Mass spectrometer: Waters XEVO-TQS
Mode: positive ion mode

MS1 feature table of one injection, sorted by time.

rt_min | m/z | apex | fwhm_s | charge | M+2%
6.43 | 144.259 | 3.2e7 | 10 | - | -
6.43 | 142.306 | 2.5e7 | 10 | - | -
6.43 | 125.357 | 2.0e7 | 10 | - | -
6.43 | 124.349 | 2.0e7 | 10 | - | -
6.43 | 144.322 | 2.0e7 | 10 | - | -
6.43 | 80.874 | 1.3e7 | 10 | - | -
6.43 | 122.081 | 1.2e7 | 10 | - | -
6.43 | 81.189 | 1.2e7 | 8 | - | -
6.43 | 121.892 | 1.2e7 | 12 | - | -
6.43 | 121.955 | 1.2e7 | 8 | - | -
6.43 | 122.018 | 1.2e7 | 12 | - | -
6.43 | 121.703 | 1.1e7 | 10 | - | -
6.43 | 125.861 | 1.0e7 | 12 | - | -
6.43 | 144.385 | 1.0e7 | 8 | - | -
6.43 | 121.640 | 9.7e6 | 10 | - | -
6.43 | 125.987 | 9.3e6 | 10 | - | -
6.43 | 122.207 | 9.1e6 | 12 | - | -
6.43 | 121.514 | 8.4e6 | 8 | - | -
6.43 | 125.798 | 8.4e6 | 12 | - | -
6.43 | 125.420 | 8.3e6 | 8 | - | -
6.43 | 81.252 | 7.7e6 | 8 | - | -
6.43 | 125.672 | 7.7e6 | 8 | - | -
6.43 | 126.050 | 7.7e6 | 12 | - | -
6.43 | 121.451 | 7.3e6 | 10 | - | -
6.47 | 156.798 | 1.7e7 | 8 | - | -
6.47 | 156.735 | 1.6e7 | 8 | - | -
6.47 | 157.050 | 1.5e7 | 8 | - | -
6.50 | 188.428 | 6.3e6 | 8 | - | -
6.50 | 188.365 | 4.9e6 | 8 | - | -
6.53 | 230.958 | 9.0e6 | 8 | - | -
6.57 | 317.845 | 7.8e6 | 8 | - | -
6.57 | 279.852 | 5.9e6 | 24 | - | -
6.67 | 262.398 | 4.4e7 | 40 | - | -
6.67 | 274.937 | 2.3e7 | 12 | - | -
6.67 | 275.063 | 2.3e7 | 14 | - | -
6.67 | 274.496 | 2.1e7 | 8 | - | -
6.67 | 274.685 | 2.1e7 | 16 | - | -
6.67 | 274.433 | 1.8e7 | 8 | - | -
6.67 | 275.189 | 1.8e7 | 10 | - | -
6.70 | 149.426 | 4.5e7 | 16 | - | -
6.70 | 149.489 | 4.5e7 | 16 | - | -
6.70 | 113.386 | 4.4e7 | 28 | - | -
6.70 | 283.002 | 4.2e7 | 18 | - | -
6.70 | 394.903 | 4.2e7 | 24 | 2 | -
6.70 | 394.840 | 4.2e7 | 24 | 2 | -
6.70 | 282.939 | 4.1e7 | 18 | - | -
6.70 | 395.029 | 4.0e7 | 24 | 2 | -
6.70 | 394.777 | 3.9e7 | 24 | 2 | -
6.70 | 394.714 | 3.8e7 | 24 | 2 | -
6.70 | 283.128 | 3.8e7 | 18 | - | -
6.70 | 283.065 | 3.8e7 | 18 | - | -
6.70 | 394.588 | 3.8e7 | 24 | - | -
6.70 | 394.966 | 3.8e7 | 24 | - | -
6.70 | 395.911 | 3.7e7 | 12 | - | -
6.70 | 395.092 | 3.5e7 | 24 | - | -
6.70 | 150.245 | 3.5e7 | 18 | - | -
6.70 | 395.975 | 3.4e7 | 12 | - | -
6.70 | 394.651 | 3.4e7 | 24 | - | -
6.70 | 395.849 | 3.4e7 | 12 | - | -
6.70 | 395.470 | 3.4e7 | 12 | - | -
6.70 | 283.191 | 3.3e7 | 20 | - | -
6.70 | 395.596 | 3.3e7 | 12 | - | -
6.70 | 395.659 | 3.3e7 | 12 | - | -
6.70 | 290.941 | 3.3e7 | 10 | - | -
6.70 | 290.752 | 3.3e7 | 10 | - | -
6.70 | 394.462 | 3.3e7 | 24 | - | -
6.70 | 396.101 | 3.3e7 | 14 | - | -
6.70 | 394.525 | 3.2e7 | 24 | - | -
6.70 | 140.920 | 3.2e7 | 10 | - | -
6.70 | 395.722 | 3.2e7 | 16 | 2 | -
6.70 | 395.155 | 3.2e7 | 24 | - | -
6.70 | 291.004 | 3.2e7 | 10 | - | -
6.70 | 291.130 | 3.1e7 | 10 | - | -
6.70 | 140.857 | 3.1e7 | 10 | - | -
6.70 | 290.878 | 3.1e7 | 10 | - | -
6.70 | 395.786 | 3.1e7 | 14 | - | -
6.70 | 396.038 | 3.0e7 | 14 | - | -
6.70 | 435.921 | 3.0e7 | 8 | - | -
6.70 | 290.626 | 3.0e7 | 10 | - | -
6.70 | 291.067 | 3.0e7 | 10 | - | -
6.70 | 290.815 | 3.0e7 | 10 | - | -
6.70 | 290.689 | 3.0e7 | 10 | - | -
6.70 | 274.874 | 2.9e7 | 12 | - | -
6.70 | 290.563 | 2.9e7 | 12 | - | -
6.70 | 140.668 | 2.9e7 | 10 | - | -
6.70 | 436.047 | 2.8e7 | 8 | - | -
6.70 | 140.983 | 2.8e7 | 10 | - | -
6.70 | 141.109 | 2.8e7 | 10 | - | -
6.70 | 141.046 | 2.8e7 | 10 | - | -
6.70 | 435.669 | 2.8e7 | 8 | - | -
6.70 | 394.399 | 2.8e7 | 24 | - | -
6.70 | 435.795 | 2.7e7 | 10 | - | -
6.70 | 435.984 | 2.7e7 | 8 | - | -
6.70 | 396.164 | 2.7e7 | 14 | - | -
6.70 | 140.731 | 2.7e7 | 12 | - | -
6.70 | 141.172 | 2.7e7 | 10 | - | -
6.70 | 140.605 | 2.7e7 | 10 | - | -
6.70 | 291.193 | 2.6e7 | 8 | - | -
6.70 | 84.969 | 2.6e7 | 26 | - | -
6.70 | 140.794 | 2.6e7 | 12 | - | -
